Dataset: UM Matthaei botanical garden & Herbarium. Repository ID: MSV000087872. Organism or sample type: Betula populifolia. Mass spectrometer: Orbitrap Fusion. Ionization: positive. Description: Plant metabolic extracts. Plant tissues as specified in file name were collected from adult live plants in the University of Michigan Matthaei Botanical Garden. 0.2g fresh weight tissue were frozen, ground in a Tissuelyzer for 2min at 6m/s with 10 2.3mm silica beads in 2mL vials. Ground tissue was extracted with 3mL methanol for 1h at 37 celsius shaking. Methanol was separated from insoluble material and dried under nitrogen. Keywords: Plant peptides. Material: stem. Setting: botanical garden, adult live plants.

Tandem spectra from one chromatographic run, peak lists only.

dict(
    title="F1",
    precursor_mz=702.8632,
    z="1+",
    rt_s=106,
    peaks=[(90.9772, 7), (158.9641, 15), (226.9515, 100), (242.9252, 2), (294.9395, 6), (362.9263, 19), (430.9137, 5)]
)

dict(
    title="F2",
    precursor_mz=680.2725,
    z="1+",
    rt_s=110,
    peaks=[(70.0660, 3), (77.8966, 2), (82.9169, 2), (82.9658, 2), (94.9708, 2), (113.0707, 3), (117.9029, 2), (159.0766, 81), (176.1031, 100), (284.2838, 3), (422.4676, 4)]
)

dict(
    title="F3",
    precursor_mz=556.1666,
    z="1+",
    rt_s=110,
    peaks=[(65.0760, 2), (66.0845, 2), (70.9481, 3), (140.0685, 5), (219.7574, 3), (228.0580, 3), (231.0619, 3), (232.0611, 9), (241.1884, 3), (250.0694, 4), (274.0706, 9), (321.0518, 4), (375.1091, 12), (436.1243, 100), (466.1339, 4), (556.1668, 10)]
)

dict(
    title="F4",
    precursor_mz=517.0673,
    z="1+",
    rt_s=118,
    peaks=[(82.9227, 3), (89.9207, 2), (138.8288, 3), (163.0380, 4), (264.9801, 6), (265.9880, 11), (277.9883, 5), (316.0028, 3), (324.9945, 3), (338.0088, 6), (343.9979, 100), (362.0074, 18), (398.0118, 4), (476.0405, 7), (494.0507, 7)]
)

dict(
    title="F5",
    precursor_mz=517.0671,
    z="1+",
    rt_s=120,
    peaks=[(264.9800, 4), (265.9869, 8), (277.9875, 6), (316.0034, 3), (317.0795, 2), (334.0146, 3), (338.0087, 6), (343.9979, 100), (362.0092, 20), (398.0055, 2), (471.1180, 3), (476.0413, 14), (494.0509, 7)]
)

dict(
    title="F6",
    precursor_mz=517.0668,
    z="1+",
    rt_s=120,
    peaks=[(264.9781, 2), (265.9871, 8), (277.9876, 6), (283.9978, 2), (316.0027, 2), (334.0129, 4), (338.0084, 6), (343.9979, 100), (362.0091, 18), (471.1193, 4), (476.0404, 12), (494.0540, 8)]
)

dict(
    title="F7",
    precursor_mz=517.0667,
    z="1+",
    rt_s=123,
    peaks=[(264.9794, 4), (265.9871, 8), (277.9878, 6), (316.0029, 3), (325.0020, 2), (334.0132, 3), (338.0089, 7), (343.9980, 100), (362.0092, 19), (386.0088, 2), (398.0094, 3), (471.1168, 2), (476.0399, 11), (494.0520, 9)]
)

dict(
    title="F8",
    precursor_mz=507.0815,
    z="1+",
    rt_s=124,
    peaks=[(163.0391, 5), (170.9966, 13), (189.0071, 25), (227.0225, 8), (241.0014, 5), (249.0079, 13), (255.0186, 6), (263.0233, 9), (265.0374, 8), (267.0168, 27), (269.0337, 9), (281.0339, 10), (285.0286, 5), (309.0292, 20), (323.0435, 6), (327.0388, 13), (329.0333, 12), (347.0437, 66), (365.0535, 15), (461.0737, 26), (471.1175, 10), (479.0865, 100)]
)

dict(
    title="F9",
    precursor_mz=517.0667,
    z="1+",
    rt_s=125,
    peaks=[(264.9801, 3), (265.9871, 8), (277.9865, 6), (316.0029, 3), (334.0134, 3), (338.0087, 6), (343.9980, 100), (362.0080, 18), (386.0076, 2), (398.0085, 2), (476.0407, 10), (494.0522, 7)]
)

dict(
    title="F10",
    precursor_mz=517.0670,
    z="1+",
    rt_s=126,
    peaks=[(264.9786, 2), (265.9871, 9), (277.9874, 7), (316.0024, 3), (334.0139, 3), (338.0091, 7), (343.9980, 100), (362.0082, 17), (476.0402, 11), (494.0524, 6)]
)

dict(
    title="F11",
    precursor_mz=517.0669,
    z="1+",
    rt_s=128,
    peaks=[(82.9227, 2), (264.9795, 5), (265.9868, 8), (277.9873, 6), (314.9971, 3), (316.0046, 3), (338.0085, 7), (343.9977, 100), (362.0087, 20), (386.0085, 2), (398.0078, 4), (476.0393, 15), (494.0532, 7)]
)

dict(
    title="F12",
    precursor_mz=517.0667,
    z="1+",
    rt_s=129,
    peaks=[(82.9233, 3), (213.8760, 2), (264.9795, 5), (265.9874, 8), (277.9877, 6), (316.0046, 2), (324.3446, 3), (334.0149, 4), (338.0084, 6), (343.9978, 100), (362.0079, 19), (385.0262, 3), (386.0071, 3), (398.0093, 3), (476.0374, 11), (494.0536, 7)]
)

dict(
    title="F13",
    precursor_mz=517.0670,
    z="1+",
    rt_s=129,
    peaks=[(62.0512, 2), (139.0777, 2), (230.7896, 3), (265.9875, 11), (274.8969, 3), (277.9883, 7), (316.0029, 3), (334.0130, 5), (338.0084, 6), (343.9982, 100), (362.0087, 14), (468.0101, 3), (476.0421, 14)]
)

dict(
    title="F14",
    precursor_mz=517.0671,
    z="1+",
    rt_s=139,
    peaks=[(84.8962, 2), (137.8694, 3), (140.0686, 5), (163.0380, 3), (264.9810, 4), (265.9882, 5), (277.9879, 7), (289.9869, 3), (316.0041, 3), (338.0088, 6), (343.9982, 100), (362.0087, 22), (386.0087, 5), (412.6787, 2), (422.3435, 4), (476.0395, 14), (494.0528, 8)]
)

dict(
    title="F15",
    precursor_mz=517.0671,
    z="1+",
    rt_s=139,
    peaks=[(112.8609, 2), (140.0688, 3), (264.9797, 3), (265.9876, 10), (277.9877, 6), (334.0130, 4), (338.0077, 6), (343.9980, 100), (362.0087, 18), (398.0062, 3), (422.4483, 2), (422.5059, 2), (456.0077, 2), (476.0406, 11), (494.0518, 8)]
)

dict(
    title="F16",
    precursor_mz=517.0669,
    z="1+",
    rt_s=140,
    peaks=[(65.9009, 2), (264.9803, 5), (265.9870, 8), (277.9873, 7), (338.0087, 8), (343.9979, 100), (362.0099, 19), (385.0220, 2), (398.0115, 3), (404.0180, 2), (457.3553, 3), (467.8855, 2), (476.0400, 14), (494.0508, 9)]
)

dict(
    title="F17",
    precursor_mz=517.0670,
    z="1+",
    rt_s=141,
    peaks=[(121.8931, 2), (139.1063, 2), (232.1507, 2), (264.9796, 5), (265.9887, 12), (277.9870, 5), (293.0050, 2), (334.0132, 2), (338.0092, 6), (343.9980, 100), (362.0081, 14), (398.0099, 3), (404.0187, 3), (422.3917, 3), (432.8384, 2), (476.0385, 11), (494.0515, 7)]
)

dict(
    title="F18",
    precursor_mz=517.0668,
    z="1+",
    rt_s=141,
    peaks=[(82.9172, 3), (98.0253, 2), (123.9907, 2), (264.9787, 3), (265.9877, 9), (277.9880, 5), (283.9971, 3), (334.0165, 4), (338.0070, 6), (343.9978, 100), (362.0088, 26), (398.0118, 5), (476.0416, 14), (494.0518, 8)]
)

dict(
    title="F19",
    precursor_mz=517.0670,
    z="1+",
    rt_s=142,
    peaks=[(59.9867, 2), (238.9442, 2), (264.9784, 4), (265.9873, 10), (277.9875, 3), (334.0128, 4), (338.0086, 7), (343.9980, 100), (362.0085, 21), (422.3881, 3), (476.0399, 12), (494.0508, 8)]
)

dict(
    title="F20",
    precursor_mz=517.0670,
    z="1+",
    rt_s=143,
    peaks=[(96.0451, 2), (158.1554, 3), (163.1355, 3), (229.0261, 2), (264.9801, 6), (265.9872, 9), (277.9885, 5), (334.0135, 5), (338.0078, 8), (343.9982, 100), (362.0092, 20), (476.0388, 14), (494.0500, 7), (497.9413, 3)]
)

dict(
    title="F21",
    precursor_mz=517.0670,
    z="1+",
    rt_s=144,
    peaks=[(82.9240, 3), (123.0116, 3), (138.0861, 3), (264.9797, 4), (265.9873, 6), (277.9871, 8), (338.0085, 7), (343.9979, 100), (362.0072, 17), (416.0156, 3), (476.0410, 11), (494.0525, 10), (495.6825, 3)]
)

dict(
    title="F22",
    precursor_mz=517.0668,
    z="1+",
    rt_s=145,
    peaks=[(61.0638, 3), (82.9174, 3), (97.0240, 2), (264.9784, 3), (265.9877, 11), (277.9887, 5), (316.0033, 3), (334.0154, 4), (338.0093, 6), (343.9979, 100), (362.0070, 21), (386.0110, 4), (476.0386, 13), (494.0478, 7)]
)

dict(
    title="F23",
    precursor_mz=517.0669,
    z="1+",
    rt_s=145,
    peaks=[(82.9255, 3), (84.8770, 2), (265.9872, 10), (277.9869, 4), (334.0134, 3), (338.0084, 6), (343.9979, 100), (362.0103, 18), (476.0411, 11), (494.0502, 8)]
)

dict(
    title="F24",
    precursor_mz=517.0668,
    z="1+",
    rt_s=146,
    peaks=[(82.9170, 2), (82.9929, 2), (89.9742, 3), (155.1222, 2), (165.9311, 3), (265.9870, 9), (277.9872, 5), (338.0083, 5), (343.9551, 5), (343.9977, 100), (362.0082, 15), (386.8915, 3), (476.0377, 12), (494.0521, 5)]
)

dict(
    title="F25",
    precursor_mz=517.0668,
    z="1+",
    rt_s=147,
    peaks=[(66.0295, 2), (152.2007, 3), (211.0813, 3), (214.0538, 3), (249.2220, 3), (264.9797, 4), (265.9872, 7), (277.9866, 6), (278.9873, 3), (316.0025, 4), (334.0149, 4), (338.0065, 7), (343.9980, 100), (362.0092, 17), (476.0409, 13), (476.1020, 3), (494.0490, 7)]
)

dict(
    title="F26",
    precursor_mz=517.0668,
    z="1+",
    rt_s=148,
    peaks=[(265.9871, 7), (334.0132, 4), (338.0082, 7), (343.9977, 100), (362.0080, 16), (415.4698, 3), (422.3419, 3), (476.0405, 11), (494.0497, 7)]
)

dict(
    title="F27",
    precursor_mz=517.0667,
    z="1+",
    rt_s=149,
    peaks=[(54.9007, 2), (55.9468, 2), (61.9488, 3), (67.0070, 3), (164.1303, 4), (262.9603, 3), (265.9879, 10), (277.9886, 3), (289.9553, 3), (302.2733, 3), (308.7974, 3), (338.0076, 7), (343.9979, 100), (362.0081, 15), (422.3032, 4), (476.0396, 12), (494.0510, 4)]
)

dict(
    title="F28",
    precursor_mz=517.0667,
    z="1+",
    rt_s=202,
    peaks=[(163.0392, 2), (264.9797, 4), (265.9876, 10), (277.9879, 7), (316.0014, 3), (338.0081, 7), (343.9979, 100), (362.0087, 17), (386.0084, 3), (398.0105, 3), (471.1163, 3), (476.0410, 12), (494.0529, 7)]
)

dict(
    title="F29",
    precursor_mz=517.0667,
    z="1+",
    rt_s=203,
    peaks=[(264.9811, 3), (265.9874, 10), (277.9877, 6), (316.0022, 2), (334.0140, 3), (338.0081, 6), (343.9979, 100), (362.0086, 18), (398.0089, 3), (476.0410, 13), (494.0511, 7)]
)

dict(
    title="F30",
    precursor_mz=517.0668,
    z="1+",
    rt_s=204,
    peaks=[(264.9795, 3), (265.9876, 10), (277.9877, 5), (316.0031, 3), (334.0142, 4), (338.0082, 6), (343.9979, 100), (362.0084, 16), (398.0092, 3), (476.0403, 13), (494.0514, 7)]
)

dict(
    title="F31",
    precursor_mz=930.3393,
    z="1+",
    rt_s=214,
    peaks=[(107.0495, 10), (123.0438, 7), (133.0657, 5), (261.0765, 14), (271.0583, 10), (285.0757, 10), (301.0706, 11), (303.0868, 32), (317.1023, 10), (327.0843, 7), (329.1030, 9), (393.0983, 15), (419.1111, 7), (433.1298, 12), (435.1074, 13), (449.1598, 100), (467.1702, 42), (473.1633, 8), (583.1984, 33)]
)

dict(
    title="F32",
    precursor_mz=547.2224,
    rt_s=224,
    peaks=[(81.0706, 3), (135.1168, 4), (153.1275, 17), (163.0390, 68), (164.0422, 3), (195.0779, 9), (267.0992, 7), (271.1386, 5), (276.1042, 13), (280.1426, 11), (289.1481, 5), (352.1641, 3), (361.1694, 19), (361.6714, 3), (370.1749, 100), (370.6765, 22), (371.6773, 3), (372.1256, 10), (372.1716, 6), (389.1482, 38), (390.1513, 3), (407.1579, 7)]
)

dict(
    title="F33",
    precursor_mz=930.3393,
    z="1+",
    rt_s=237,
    peaks=[(107.0495, 7), (123.0444, 5), (259.0603, 7), (261.0759, 8), (271.0605, 5), (285.0762, 6), (301.0704, 6), (303.0864, 26), (317.1020, 6), (327.0872, 5), (329.1017, 6), (393.0963, 9), (419.1129, 5), (431.1497, 9), (433.1277, 12), (435.1071, 13), (449.1597, 100), (461.1584, 6), (467.1698, 37), (473.1602, 5), (583.1959, 30), (601.2055, 7)]
)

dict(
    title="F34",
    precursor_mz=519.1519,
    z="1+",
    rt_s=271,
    peaks=[(135.1168, 2), (153.1275, 4), (234.9901, 7), (243.0679, 10), (246.9895, 4), (285.0783, 8), (297.0783, 8), (299.0621, 2), (307.0127, 4), (321.0785, 2), (327.0885, 2), (339.0868, 2), (369.0993, 11), (387.1102, 100), (519.1531, 14)]
)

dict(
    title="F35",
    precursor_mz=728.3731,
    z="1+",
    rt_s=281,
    peaks=[(86.0971, 24), (187.0867, 15), (197.0710, 71), (199.1809, 10), (216.1130, 9), (325.1296, 53), (340.1667, 8), (342.1561, 31), (397.1138, 16), (414.1412, 10), (437.2281, 11), (438.2140, 100), (455.2404, 33), (485.1781, 18), (502.2053, 24), (510.1967, 10), (523.3033, 16), (551.2989, 46), (568.3252, 62), (596.3185, 18), (598.2629, 12), (615.2869, 12)]
)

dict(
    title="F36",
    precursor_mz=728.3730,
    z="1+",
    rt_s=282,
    peaks=[(86.0970, 18), (197.0710, 54), (199.1808, 10), (325.1293, 43), (340.1657, 8), (342.1556, 28), (397.1174, 12), (410.2179, 9), (414.1418, 12), (437.2281, 12), (438.2135, 100), (455.2405, 26), (483.2370, 7), (485.1807, 14), (502.2054, 20), (510.1975, 8), (523.3020, 18), (551.2991, 43), (568.3247, 56), (596.3181, 15), (598.2631, 14), (615.2881, 10)]
)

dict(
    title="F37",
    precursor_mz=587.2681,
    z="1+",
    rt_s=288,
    peaks=[(293.1724, 82), (317.0844, 24), (587.2676, 100)]
)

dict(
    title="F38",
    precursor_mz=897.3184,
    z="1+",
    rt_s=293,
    peaks=[(107.0496, 4), (123.0440, 3), (327.1217, 6), (433.1650, 25), (451.1753, 68), (479.1712, 3), (585.2115, 16), (603.2230, 100)]
)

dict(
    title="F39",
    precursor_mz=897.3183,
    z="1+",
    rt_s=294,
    peaks=[(107.0495, 4), (123.0443, 5), (133.0653, 3), (187.1118, 2), (259.0606, 2), (327.1219, 5), (331.1175, 3), (433.1651, 22), (451.1753, 69), (479.1713, 4), (585.2129, 17), (603.2227, 100)]
)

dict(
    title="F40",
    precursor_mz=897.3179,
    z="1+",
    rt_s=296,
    peaks=[(107.0498, 5), (123.0442, 6), (133.0651, 4), (259.0609, 3), (261.0756, 3), (271.0611, 3), (327.1235, 4), (331.1179, 2), (433.1648, 25), (451.1753, 73), (463.1748, 3), (479.1685, 3), (585.2119, 16), (603.2228, 100)]
)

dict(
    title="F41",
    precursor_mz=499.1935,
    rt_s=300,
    peaks=[(163.0390, 100), (319.0814, 24), (499.1975, 36)]
)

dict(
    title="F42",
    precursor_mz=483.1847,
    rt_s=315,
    peaks=[(147.0441, 54), (163.0390, 60), (303.0864, 16), (317.0844, 43), (319.0808, 12), (483.1809, 100)]
)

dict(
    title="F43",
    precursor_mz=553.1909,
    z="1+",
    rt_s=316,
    peaks=[(83.9569, 3), (195.2114, 2), (321.9548, 2), (357.1159, 4), (391.1022, 81), (391.2108, 5), (463.0330, 2), (553.1896, 100)]
)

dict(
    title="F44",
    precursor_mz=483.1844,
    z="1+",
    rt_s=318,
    peaks=[(147.0442, 90), (163.0391, 86), (303.0861, 19), (317.0846, 73), (319.0816, 15), (483.1810, 100)]
)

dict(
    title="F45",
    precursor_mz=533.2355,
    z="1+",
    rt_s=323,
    peaks=[(85.0288, 2), (188.1835, 1), (191.1427, 1), (201.0080, 2), (249.0281, 4), (291.0390, 11), (343.1002, 1), (351.1412, 2), (355.1431, 3), (357.1171, 1), (416.1027, 1), (487.1859, 10), (533.2413, 100)]
)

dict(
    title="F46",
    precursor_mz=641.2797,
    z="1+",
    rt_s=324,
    peaks=[(55.8947, 1), (58.0566, 1), (92.9888, 1), (109.8662, 1), (146.9325, 1), (153.9163, 1), (163.0388, 2), (177.0547, 3), (190.2273, 1), (203.0525, 2), (271.1659, 4), (289.0888, 2), (295.0240, 4), (303.0507, 3), (315.1564, 1), (331.0992, 4), (333.1307, 2), (333.1677, 25), (349.1103, 31), (495.2203, 23), (627.6278, 1), (641.2765, 100)]
)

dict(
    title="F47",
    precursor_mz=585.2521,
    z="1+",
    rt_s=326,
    peaks=[(63.0378, 4), (291.1570, 100), (317.0852, 6), (500.5706, 5), (585.2585, 77)]
)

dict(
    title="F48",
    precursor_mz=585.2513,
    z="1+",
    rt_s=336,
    peaks=[(76.1039, 2), (291.1568, 25), (317.0844, 57), (335.0921, 7), (585.2482, 100)]
)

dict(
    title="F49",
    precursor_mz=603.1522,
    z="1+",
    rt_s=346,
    peaks=[(174.9696, 2), (200.9846, 3), (258.9905, 2), (265.0538, 2), (277.0000, 4), (337.0891, 22), (353.0832, 20), (355.0992, 100), (397.1098, 9), (439.1202, 2), (517.1523, 4)]
)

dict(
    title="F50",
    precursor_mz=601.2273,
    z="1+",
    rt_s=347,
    peaks=[(82.9092, 4), (334.6533, 5), (353.1700, 11), (375.2574, 3), (515.2208, 9), (557.1624, 4), (557.2354, 50), (601.2197, 100)]
)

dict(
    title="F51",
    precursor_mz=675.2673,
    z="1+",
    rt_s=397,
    peaks=[(63.0872, 2), (82.9212, 3), (225.7638, 2), (334.6736, 8), (334.7175, 8), (338.7312, 2), (422.7098, 4), (556.1881, 3), (557.2034, 4), (643.2419, 8), (644.2481, 13), (657.2512, 12), (675.2668, 100)]
)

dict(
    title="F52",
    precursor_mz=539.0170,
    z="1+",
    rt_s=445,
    peaks=[(57.0648, 5), (140.0143, 6), (153.0662, 6), (227.1276, 21), (246.0867, 7), (313.2715, 16), (430.8856, 9), (471.7960, 7), (471.8629, 7), (506.9886, 18), (521.3866, 11), (539.0175, 100)]
)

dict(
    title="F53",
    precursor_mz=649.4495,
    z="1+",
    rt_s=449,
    peaks=[(59.0500, 3), (131.1067, 5), (177.0884, 93), (193.1198, 36), (207.0990, 52), (223.1303, 100), (251.1256, 3), (253.1408, 67), (269.1725, 9), (283.1519, 5), (299.1831, 8), (369.2246, 4)]
)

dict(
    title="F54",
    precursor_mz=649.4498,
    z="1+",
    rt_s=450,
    peaks=[(59.0499, 3), (131.1071, 4), (177.0884, 90), (193.1198, 36), (207.0991, 51), (223.1303, 100), (253.1408, 64), (269.1718, 9), (283.1508, 5), (299.1828, 8), (339.2143, 2), (369.2249, 5), (529.3906, 2)]
)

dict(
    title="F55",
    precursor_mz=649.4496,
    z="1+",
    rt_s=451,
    peaks=[(59.0499, 4), (131.1068, 5), (177.0884, 96), (193.1198, 38), (207.0990, 56), (223.1303, 100), (251.1255, 3), (253.1407, 64), (269.1724, 8), (283.1509, 4), (297.1681, 3), (299.1832, 8), (369.2241, 5), (529.3909, 3)]
)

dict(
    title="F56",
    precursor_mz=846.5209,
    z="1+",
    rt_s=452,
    peaks=[(66.9943, 5), (82.9185, 7), (82.9234, 7), (148.0930, 7), (239.0913, 17), (289.2523, 16), (341.2851, 8), (364.6530, 8), (409.3130, 9), (483.3505, 15), (501.3575, 100), (561.3802, 63), (603.3847, 11), (670.3928, 16), (746.3134, 12), (846.5168, 19)]
)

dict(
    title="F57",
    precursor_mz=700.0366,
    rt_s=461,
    peaks=[(558.8995, 2), (560.9162, 4), (572.9145, 7), (590.9263, 100), (604.9419, 31), (618.9578, 41), (622.9529, 3), (636.9685, 21)]
)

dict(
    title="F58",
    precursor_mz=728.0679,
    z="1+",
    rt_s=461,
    peaks=[(69.0454, 5), (76.9920, 4), (92.0343, 4), (273.2308, 4), (572.9221, 7), (590.9259, 100), (604.9426, 28), (618.9565, 31), (636.9690, 16), (694.5397, 5)]
)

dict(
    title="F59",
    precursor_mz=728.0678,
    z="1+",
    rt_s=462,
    peaks=[(63.9817, 4), (69.0454, 7), (140.1386, 4), (184.0735, 5), (286.1059, 5), (340.9051, 5), (472.3774, 5), (560.9135, 8), (572.9205, 10), (590.9268, 100), (604.9428, 26), (618.9566, 32), (636.9661, 16)]
)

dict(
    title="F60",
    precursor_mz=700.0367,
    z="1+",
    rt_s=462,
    peaks=[(133.0647, 4), (135.0805, 8), (139.0421, 2), (184.0735, 2), (325.1790, 2), (560.9152, 6), (572.9136, 7), (590.9266, 100), (604.9425, 21), (618.9581, 23), (622.9525, 2), (636.9691, 12)]
)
